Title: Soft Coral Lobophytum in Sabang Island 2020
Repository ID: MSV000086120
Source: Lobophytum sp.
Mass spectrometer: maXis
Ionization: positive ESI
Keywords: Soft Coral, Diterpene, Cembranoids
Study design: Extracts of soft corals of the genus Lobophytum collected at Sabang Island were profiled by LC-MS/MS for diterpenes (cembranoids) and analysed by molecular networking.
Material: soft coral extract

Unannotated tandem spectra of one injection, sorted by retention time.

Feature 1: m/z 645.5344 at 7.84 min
83.0508, 388; 93.0366, 523;
95.0536, 530; 121.0717, 603;
256.2516, 493; 262.2395, 3027;
263.2426, 526; 264.2540, 7958;
265.2577, 1227; 280.2500, 4118;
281.2579, 546; 327.2119, 401;
341.1969, 388; 357.1954, 564;
500.4795, 3332; 501.4841, 1290;
502.4944, 9999; 503.4982, 4670;
504.5033, 669; 518.4901, 3964;
519.4921, 1800; 520.5061, 8832;
521.5107, 3523; 522.5192, 3125;
523.5286, 773; 627.5213, 595;
642.4222, 899; 643.4325, 2272

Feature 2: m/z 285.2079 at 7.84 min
81.0365, 2786; 91.0190, 3913;
95.0522, 4088; 102.0586, 4237;
105.0387, 6084; 107.0549, 5095;
109.0698, 2609; 119.0556, 9999;
131.0597, 3940; 133.0733, 6261;
142.0508, 2595; 145.0739, 6043;
147.0916, 5558; 149.1052, 3518;
157.0775, 5839; 159.0930, 6506;
161.0716, 4578; 163.0851, 4074;
171.0946, 3859; 173.1100, 5394;
175.0877, 3777; 183.0951, 2960;
185.1122, 5839; 197.1135, 2799;
199.1258, 3586; 225.1454, 2933;
227.1606, 4523; 267.1938, 3341

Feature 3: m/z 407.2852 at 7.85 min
71.0481, 543; 98.9518, 7436;
136.9725, 370; 149.0693, 471;
154.9855, 9999; 155.9912, 532;
161.0694, 442; 191.0826, 465;
199.1323, 527; 321.1969, 790;
339.2100, 3154; 340.2076, 633;
347.2413, 375; 357.2226, 1686;
358.2300, 627; 360.3125, 1423;
405.2440, 571

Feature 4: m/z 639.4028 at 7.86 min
262.2383, 429; 323.1879, 546;
324.1944, 1049; 325.2028, 9999;
326.2063, 2040; 338.1746, 2279;
339.1805, 1218; 500.4808, 716;
518.4894, 637; 639.4036, 2925

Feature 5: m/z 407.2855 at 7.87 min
93.0410, 380; 98.9516, 9999;
143.0550, 454; 154.9848, 8241;
155.0618, 511; 167.0597, 380;
184.0518, 590; 184.8715, 397;
209.1138, 573; 241.1419, 408;
339.2072, 1543; 341.2048, 386;
357.2180, 766; 360.3171, 1622;
390.3260, 380; 405.2365, 550

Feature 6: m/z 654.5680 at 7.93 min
84.9944, 1537; 123.0871, 258;
144.0751, 247; 163.1275, 256;
165.0671, 252; 219.1897, 311;
237.2076, 344; 239.2209, 218;
241.1306, 232; 255.1459, 226;
325.2050, 220; 337.1727, 277;
338.1777, 226; 339.1835, 976;
339.2425, 1122; 340.1914, 216;
340.2434, 207; 341.1999, 584;
343.2211, 230; 355.1790, 245;
355.2100, 346; 357.1914, 334;
398.3188, 332; 451.2583, 194;
635.3902, 297; 652.4465, 192;
652.5567, 2020; 654.5685, 9999

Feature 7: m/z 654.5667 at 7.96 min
84.9937, 2197; 109.0713, 212;
121.0717, 234; 123.0895, 187;
137.1035, 241; 144.0740, 597;
157.0224, 206; 165.0679, 984;
203.1613, 185; 213.1081, 211;
219.1961, 229; 255.1439, 229;
257.2289, 202; 317.1996, 232;
337.1653, 294; 339.1862, 754;
339.2409, 1290; 340.1840, 190;
340.2421, 344; 341.1964, 859;
355.1775, 551; 357.1920, 197;
371.1803, 190; 398.3186, 226;
516.4928, 224; 652.4690, 319;
652.5512, 1894; 654.5663, 9999

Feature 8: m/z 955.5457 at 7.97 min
184.0532, 62; 347.0808, 75;
390.0198, 67; 679.3304, 1144;
680.3362, 393; 681.3417, 206;
793.4908, 181; 794.4933, 58;
953.5463, 57; 955.5458, 9999

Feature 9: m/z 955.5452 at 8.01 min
96.9955, 81; 128.9241, 109;
145.0818, 81; 159.0902, 114;
184.0545, 115; 301.2026, 97;
305.1972, 90; 328.1564, 135;
341.1936, 108; 390.0231, 323;
438.3227, 86; 451.2491, 175;
469.2624, 102; 517.2708, 127;
541.3732, 132; 542.3781, 165;
587.5396, 206; 639.4140, 106;
653.3092, 670; 654.3223, 322;
679.3296, 98; 705.3503, 122;
706.3513, 126; 793.4766, 171;
918.5529, 89; 953.5900, 104;
953.7132, 87; 955.5476, 9999

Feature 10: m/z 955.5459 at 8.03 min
127.0109, 195; 173.1123, 186;
184.0519, 317; 211.0349, 169;
262.2361, 188; 287.1124, 183;
313.2635, 207; 322.1931, 179;
344.1547, 171; 390.0282, 336;
405.2539, 164; 434.2740, 193;
518.4814, 191; 526.3331, 176;
541.3733, 1472; 542.3636, 450;
543.3714, 505; 587.5487, 343;
624.5226, 160; 639.4017, 276;
653.3195, 815; 654.3191, 329;
679.3375, 422; 705.3425, 181;
791.5707, 217; 901.6071, 160;
953.6014, 303; 955.5447, 9999

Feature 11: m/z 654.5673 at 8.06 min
84.9938, 1869; 85.0657, 187;
95.0514, 166; 107.0548, 244;
111.0483, 168; 144.0759, 410;
147.0911, 252; 237.2023, 227;
257.2314, 409; 283.1827, 236;
285.2093, 207; 311.2072, 242;
321.2281, 199; 323.1862, 180;
337.1644, 226; 337.2278, 213;
338.1743, 262; 339.1816, 897;
339.2413, 1284; 340.2414, 324;
341.1962, 393; 343.2111, 166;
355.1793, 420; 357.1974, 187;
398.3142, 284; 652.4182, 184;
652.5497, 1531; 654.5678, 9999

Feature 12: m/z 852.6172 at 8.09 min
85.0659, 470; 99.0840, 515;
113.0997, 311; 127.1190, 366;
141.1410, 305; 155.1566, 378;
169.1717, 337; 184.0517, 9350;
403.2525, 870; 425.2944, 774;
428.3121, 552; 665.5876, 467;
667.6024, 9999; 668.6070, 5898;
669.6094, 1334; 849.5845, 572;
850.6118, 465; 850.6714, 992
